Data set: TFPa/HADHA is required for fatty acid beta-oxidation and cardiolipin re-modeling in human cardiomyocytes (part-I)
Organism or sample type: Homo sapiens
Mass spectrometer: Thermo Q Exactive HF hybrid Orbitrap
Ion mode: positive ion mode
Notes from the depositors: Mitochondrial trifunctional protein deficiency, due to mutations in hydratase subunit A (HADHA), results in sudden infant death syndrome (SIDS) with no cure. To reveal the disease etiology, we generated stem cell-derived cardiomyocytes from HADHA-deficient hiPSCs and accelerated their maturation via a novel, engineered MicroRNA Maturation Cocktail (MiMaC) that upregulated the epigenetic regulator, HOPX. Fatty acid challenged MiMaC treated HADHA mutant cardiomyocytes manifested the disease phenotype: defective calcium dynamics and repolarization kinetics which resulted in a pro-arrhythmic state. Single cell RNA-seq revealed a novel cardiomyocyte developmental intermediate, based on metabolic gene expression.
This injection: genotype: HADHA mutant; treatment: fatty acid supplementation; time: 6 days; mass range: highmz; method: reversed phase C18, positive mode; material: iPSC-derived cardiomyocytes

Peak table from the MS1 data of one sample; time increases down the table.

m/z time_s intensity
1953.4630 362 1.5e5
1986.9788 363 3.1e5
1998.9858 363 1.8e5
1978.9471 363 3.6e5
1594.6718 363 3.4e5
1987.4715 363 3.2e5
1652.2592 363 2.4e5
1967.9771 363 2.3e5
1619.6620 363 9.3e4
1990.4488 364 1.9e5
1965.4327 364 3.0e5
1977.4496 364 2.1e5
1605.1521 364 1.4e5
1679.2744 364 7.8e4
1659.1336 364 5.9e4
1967.4385 365 3.8e5
1958.9112 365 3.8e5
1571.6404 365 3.7e5
1603.1477 365 3.6e5
1967.9209 365 3.4e5
1966.9619 365 3.0e5
1968.4155 365 2.7e5
1536.1350 365 2.7e5
1955.9216 365 2.4e5
1955.4598 365 2.4e5
1584.6476 365 2.3e5
1975.9296 365 2.1e5
1981.9226 365 2.0e5
1981.4275 365 1.9e5
1520.0938 365 1.9e5
1953.9396 365 1.9e5
1944.9168 365 1.7e5
1636.2476 365 1.7e5
1595.6420 365 1.6e5
1504.1664 365 1.5e5
1608.6398 365 1.4e5
1990.9317 365 1.4e5
1953.4108 365 1.2e5
1283.8555 365 1.1e5
1638.1523 365 9.4e4
1550.6224 365 8.2e4
1579.6227 365 7.9e4
1510.1164 365 2.8e5
1959.4219 365 2.6e5
1962.9192 365 2.1e5
1635.2228 365 2.0e5
1597.1366 365 1.8e5
1576.6287 365 1.7e5
1586.6183 365 1.6e5
1994.9168 365 1.5e5
1574.1169 365 1.3e5
1599.6350 365 1.2e5
1993.4089 365 1.1e5
1589.6431 365 1.0e5
1929.4104 365 8.7e4
1486.1211 366 3.8e5
1562.6154 366 2.9e5
1613.2625 366 2.5e5
1610.1104 366 2.2e5
1579.0836 366 1.9e5
1540.3609 366 1.9e5
1472.1046 366 1.8e5
1986.4276 366 1.5e5
1964.3989 366 1.3e5
1560.6325 366 1.2e5
1554.6187 366 7.8e4
1446.0591 366 5.8e4
1547.1195 366 3.0e5
1573.6050 366 1.9e5
1934.8950 366 1.2e5
1912.8964 366 1.1e5
1557.6206 366 1.1e5
1953.9038 366 1.1e5
1943.4030 366 1.0e5
1914.3899 366 1.0e5
1931.9064 366 1.0e5
1395.8698 366 8.7e4
1990.4072 366 8.5e4
1570.5928 366 7.9e4
1599.1132 366 7.5e4
1610.6304 366 6.8e4
1581.5820 366 5.7e4
1495.0856 366 5.6e4
1606.0751 366 1.6e5
1537.6094 366 1.2e5
1933.3917 366 1.1e5
1921.8930 366 1.0e5
1911.3915 366 9.1e4
1559.6011 366 8.1e4
1633.0942 366 6.4e4
1601.0604 366 4.5e4
1995.8982 367 5.6e4
1546.6303 367 5.2e4
1946.3927 367 1.0e5
1549.6036 367 7.5e4
1920.3831 367 7.2e4
1929.9024 367 6.8e4
1963.8934 367 6.1e4
1558.6192 367 5.6e4
1541.5882 367 5.1e4
1908.3777 367 4.6e4
1623.1483 367 3.6e4
1885.8799 367 3.4e4
1534.0782 367 3.8e5
1912.4010 367 8.6e4
1897.3837 367 8.0e4
1942.9050 367 8.0e4
1910.8942 367 7.5e4
1897.8808 367 7.3e4
1632.0900 367 6.4e4
1428.1049 367 5.8e4
1528.0568 367 5.7e4
1889.8843 367 5.4e4
1900.3872 367 5.4e4
1570.6343 367 5.2e4
1523.5915 367 5.0e4
1609.0932 367 4.8e4
1526.6162 367 4.8e4
1906.3830 367 4.6e4
1890.3824 367 4.2e4
1903.8960 367 4.2e4
1887.3832 367 3.9e4
1658.1194 367 3.6e4
1556.0602 368 1.9e5
1534.5821 368 5.0e4
1547.6185 368 4.9e4
1883.8677 368 3.8e4
1561.0947 368 1.7e5
1448.1057 368 1.1e5
1536.6071 368 4.2e4
1436.1032 368 4.0e4
1358.0942 368 3.7e4
1532.6077 368 3.5e4
1209.7322 368 1.4e5
1470.0854 368 6.8e4
1453.1235 368 6.7e4
1585.6276 368 4.8e4
1539.6167 368 4.3e4
1888.8725 368 4.1e4
1884.3726 368 3.9e4
1594.0960 368 3.8e4
1513.6029 368 3.5e4
1578.6114 368 3.4e4
1484.0626 369 2.7e5
1506.0420 369 1.8e5
1309.0863 369 8.5e4
1896.3749 369 4.6e4
1481.1325 369 4.1e4
1504.1100 369 3.9e4
1884.8698 369 3.7e4
1205.0397 369 3.2e5
1578.1375 369 1.3e5
1386.1620 369 1.0e5
1583.0724 369 9.1e4
1379.1527 369 5.1e4
1231.7128 369 4.4e4
1286.0958 369 5.7e4
1511.5945 369 4.3e4
1410.1610 369 3.6e4
1967.8692 369 3.6e4
1376.1415 370 3.2e5
1402.1587 370 2.9e5
1511.0788 370 1.7e5
1417.8070 370 1.3e5
1587.1299 370 1.1e5
1308.0826 370 9.6e4
1384.1455 370 8.6e4
1428.1744 370 5.4e4
1479.1335 370 4.8e4
1381.8292 370 3.8e4
1497.1056 370 2.2e5
1532.0607 370 9.1e4
1360.0982 370 7.6e4
1412.1783 370 7.5e4
1605.1571 370 7.2e4
1885.3753 370 4.6e4
1375.8218 371 3.4e5
1583.1830 371 2.1e5
1344.1680 371 1.4e5
1938.4087 371 8.8e4
1949.4071 371 8.1e4
1542.6158 371 6.0e4
1517.6073 371 5.9e4
1257.0684 371 5.7e4
1637.2510 371 4.3e4
1314.8607 371 3.0e5
1319.8574 371 2.9e5
1334.0832 371 2.9e5
1354.8946 371 2.2e5
1312.1093 371 1.9e5
1558.0711 371 1.8e5
1578.2266 371 1.7e5
1342.0972 371 1.5e5
1567.0739 371 1.5e5
1573.1576 371 1.5e5
1599.1699 371 1.3e5
1349.8071 371 1.3e5
1360.6573 371 1.2e5
1552.0932 371 1.2e5
1529.1209 371 1.2e5
